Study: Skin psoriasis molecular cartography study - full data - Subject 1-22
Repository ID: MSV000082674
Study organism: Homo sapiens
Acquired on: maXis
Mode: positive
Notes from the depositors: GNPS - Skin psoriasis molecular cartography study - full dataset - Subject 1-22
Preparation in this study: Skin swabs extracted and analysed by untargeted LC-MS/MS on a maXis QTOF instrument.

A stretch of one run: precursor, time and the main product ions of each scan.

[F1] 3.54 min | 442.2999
389.079 999
169.099 917
289.081 917
149.097 863
340.216 863
390.193 863
176.114 849
147.101 808
398.186 808
427.309 808

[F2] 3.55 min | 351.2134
235.092 999
167.076 945
331.169 931
115.037 904
194.089 863
95.088 850
133.086 796
349.199 796
155.113 769
223.179 769

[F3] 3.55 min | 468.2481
217.105 999
173.081 510
155.069 495
433.200 306
325.208 278
451.226 269
174.094 247
434.095 198
129.096 186
379.198 186

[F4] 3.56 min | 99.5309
97.028 999
88.025 543
79.018 528

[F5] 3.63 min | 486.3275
486.327 999
140.069 204
451.273 202
103.075 199
89.059 184
201.160 179
273.154 171
283.260 171
133.088 169
167.043 169

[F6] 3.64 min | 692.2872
151.040 999
564.341 696
689.085 696
314.113 663
328.133 557
348.090 557
183.148 532
313.089 532
654.952 532
474.335 524

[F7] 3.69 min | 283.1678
107.049 999
283.165 798
189.128 534
147.086 385
93.069 379
190.133 368
247.089 362
181.136 356
146.083 327
173.085 327

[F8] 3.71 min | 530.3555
530.351 999
528.251 415
481.335 318
129.093 273
87.048 252
209.152 232
305.168 221
484.568 221
485.256 218
166.086 214

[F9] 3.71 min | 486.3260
486.329 999
210.058 312
264.138 312
262.113 307
123.043 303
245.093 298
175.060 294
484.246 285
171.114 280
417.101 280

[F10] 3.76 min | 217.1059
217.105 999
173.081 547
105.034 380
93.069 369
199.098 321
127.002 315
200.132 285
184.115 274
111.046 262
125.063 238

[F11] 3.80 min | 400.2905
400.294 999
103.075 791
383.270 550
302.936 342
156.103 306
163.038 294
398.396 290
121.065 281
123.083 281
131.114 265

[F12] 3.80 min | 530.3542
530.350 999
103.071 396
484.437 308
528.120 300
209.126 288
295.723 276
375.017 268
267.161 256
295.221 252
507.502 252
